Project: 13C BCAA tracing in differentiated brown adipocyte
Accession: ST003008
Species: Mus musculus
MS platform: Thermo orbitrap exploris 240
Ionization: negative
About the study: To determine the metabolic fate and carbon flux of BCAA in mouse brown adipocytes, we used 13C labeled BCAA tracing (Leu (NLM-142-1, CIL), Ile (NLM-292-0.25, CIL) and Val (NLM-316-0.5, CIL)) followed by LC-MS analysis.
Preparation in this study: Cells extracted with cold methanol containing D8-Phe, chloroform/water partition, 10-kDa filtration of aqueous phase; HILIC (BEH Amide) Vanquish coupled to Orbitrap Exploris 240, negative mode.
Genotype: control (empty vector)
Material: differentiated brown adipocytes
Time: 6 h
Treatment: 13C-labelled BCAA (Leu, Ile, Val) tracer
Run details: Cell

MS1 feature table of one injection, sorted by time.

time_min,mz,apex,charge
1.46,462.886,7.1e4,-
1.47,101.024,5.7e5,-
1.47,118.050,3.1e5,-
1.47,263.103,2.6e5,-
1.47,354.998,1.5e5,-
1.47,209.013,1.3e5,-
1.47,438.896,7.4e4,-
1.47,163.076,7.2e4,-
1.47,416.975,7.1e4,-
1.49,331.998,1.1e6,-
1.49,333.995,6.4e5,-
1.49,209.067,2.2e5,-
1.49,349.968,1.4e5,-
1.49,99.009,1.0e5,-
1.49,247.914,7.4e4,-
1.49,543.939,7.1e4,-
1.50,308.994,3.8e5,-
1.50,335.992,1.3e5,-
1.50,95.025,8.7e4,-
1.50,180.013,8.0e4,-
1.52,190.943,7.3e5,-
1.52,268.941,2.7e5,-
1.52,347.971,1.8e5,-
1.52,235.985,1.2e5,-
1.52,202.058,1.0e5,-
1.52,87.045,9.3e4,-
1.52,305.012,8.8e4,-
1.53,151.007,9.1e5,-
1.53,106.078,8.5e5,-
1.53,292.931,2.8e5,-
1.53,310.991,2.7e5,-
1.53,123.975,2.1e5,-
1.53,116.035,2.0e5,-
1.53,612.834,1.4e5,-
1.53,289.980,1.1e5,-
1.53,285.943,1.1e5,-
1.53,253.040,9.9e4,-
1.53,353.918,8.2e4,-
1.53,188.978,7.2e4,-
1.55,418.863,5.9e5,-
1.55,116.044,4.3e5,-
1.55,336.914,2.7e5,-
1.55,256.237,1.3e5,-
1.55,545.936,1.3e5,-
1.55,248.080,1.2e5,-
1.55,117.047,9.0e4,-
1.55,120.068,8.3e4,-
1.55,330.981,8.0e4,-
1.56,91.059,5.5e5,-
1.56,406.883,4.2e5,-
1.56,420.860,3.5e5,1
1.56,334.917,2.8e5,-
1.56,223.927,2.8e5,-
1.56,202.977,1.2e5,-
1.56,379.994,1.0e5,-
1.56,286.951,1.0e5,-
1.56,333.001,9.9e4,-
1.56,327.990,8.2e4,-
1.56,308.905,7.3e4,-
1.58,120.054,7.9e5,-
1.58,79.957,2.8e5,-
1.58,616.828,2.4e5,-
1.58,202.054,1.7e5,-
1.58,358.907,1.3e5,-
1.58,326.981,1.2e5,-
1.58,417.871,1.2e5,-
1.58,296.994,1.2e5,-
1.58,618.825,1.1e5,-
1.58,109.942,8.0e4,-
1.58,194.951,7.7e4,-
1.58,632.801,7.3e4,-
1.59,170.997,9.3e5,-
1.59,403.893,5.7e5,1
1.59,417.117,4.2e5,-
1.59,261.138,2.4e5,-
1.59,225.927,1.5e5,-
1.59,298.991,1.1e5,-
1.59,202.110,9.5e4,-
1.59,207.005,9.4e4,-
1.59,352.927,7.9e4,-
1.60,288.157,5.1e5,-
1.60,277.924,2.7e5,-
1.60,377.908,2.1e5,-
1.60,274.933,2.1e5,-
1.60,193.026,1.8e5,-
1.60,370.000,1.6e5,-
1.60,137.987,1.5e5,-
1.60,188.938,1.5e5,-
1.60,188.968,1.2e5,-
1.60,246.959,1.2e5,-
1.60,190.937,1.1e5,-
1.60,126.056,1.0e5,-
1.60,350.890,1.0e5,-
1.60,188.972,1.0e5,-
1.60,120.066,9.3e4,-
1.60,360.904,9.0e4,-
1.60,327.005,7.4e4,-
1.62,382.904,1.0e6,1
1.62,145.965,7.6e5,-
1.62,379.914,2.6e5,-
1.62,487.867,1.8e5,-
1.62,288.934,1.6e5,-
1.62,105.989,1.3e5,-
1.62,201.007,9.7e4,-
1.62,310.016,8.4e4,-
1.62,338.909,7.9e4,-
1.63,190.958,5.0e5,-
1.63,405.890,3.2e5,-
1.63,419.867,1.5e5,-
1.63,346.225,1.3e5,-
1.63,341.010,1.1e5,-
1.63,201.059,1.0e5,-
1.63,460.848,1.0e5,-
1.63,149.025,7.9e4,-
1.63,238.011,7.2e4,-
1.65,179.989,8.5e5,-
1.65,415.120,5.6e5,1
1.65,285.182,4.8e5,1
1.65,202.089,4.1e5,-
1.65,202.092,3.6e5,-
1.65,188.961,3.1e5,-
1.65,188.964,2.8e5,-
1.65,188.940,2.7e5,-
1.65,368.012,2.2e5,-
1.65,190.962,2.1e5,-
1.65,614.831,1.8e5,-
1.65,190.939,1.7e5,-
1.65,382.937,1.3e5,-
1.65,171.996,1.2e5,-
1.65,384.934,1.1e5,-
1.65,316.962,1.1e5,-
1.65,503.841,1.0e5,-
1.65,263.135,1.0e5,-
1.65,114.020,9.3e4,-
1.65,249.911,8.6e4,-
1.65,422.857,8.4e4,-
1.65,501.844,8.2e4,-
1.66,190.944,7.3e5,-
1.66,120.060,7.1e5,-
1.66,203.086,5.9e5,-
1.66,255.975,4.2e5,-
1.66,351.999,3.7e5,1
1.66,366.015,3.1e5,-
1.66,120.061,3.0e5,-
1.66,101.061,2.8e5,-
1.66,202.064,2.1e5,-
1.66,485.870,1.6e5,-
1.66,294.978,1.5e5,-
1.66,188.968,1.4e5,-
1.66,298.105,1.3e5,-
1.66,188.962,1.2e5,-
1.66,291.977,1.2e5,-
1.66,363.999,1.1e5,-
1.66,96.960,1.0e5,-
1.66,86.000,1.0e5,-
1.66,418.120,9.9e4,-
1.66,190.965,9.6e4,-
1.66,384.007,9.0e4,-
1.66,407.887,9.0e4,-
1.66,289.160,8.4e4,-
1.66,300.979,8.2e4,-
1.66,168.999,8.2e4,-
1.68,188.956,9.6e5,-
1.68,202.087,6.9e5,-
1.68,188.959,5.4e5,-
1.68,416.866,4.6e5,-
1.68,192.954,3.7e5,-
1.68,323.987,2.5e5,-
1.68,124.980,1.7e5,-
1.68,149.046,1.5e5,-
1.68,364.983,1.2e5,-
1.68,144.958,1.1e5,-
1.68,393.882,1.1e5,-
1.68,340.952,9.8e4,-
1.68,296.976,9.5e4,-
1.68,142.982,7.1e4,-
1.68,381.991,7.0e4,-
1.69,321.989,3.5e5,-
1.69,202.051,2.2e5,-
1.69,323.010,2.0e5,-
1.69,287.995,1.9e5,-
1.69,192.955,1.8e5,-
1.69,84.009,1.6e5,-
1.69,122.000,1.2e5,-
1.69,286.951,7.3e4,-
1.71,79.957,2.9e5,-
1.71,274.949,2.1e5,-
1.71,370.993,1.1e5,-
1.71,382.010,1.0e5,-
1.71,247.914,9.5e4,-
1.71,204.924,9.2e4,-
1.71,120.020,7.7e4,-
1.72,190.958,2.6e5,-
1.72,286.929,2.4e5,-
1.72,288.926,1.6e5,-
1.72,198.017,1.0e5,-
1.72,458.851,7.8e4,-
1.74,225.037,1.4e5,-
1.74,352.957,1.1e5,-
1.74,167.997,9.2e4,-
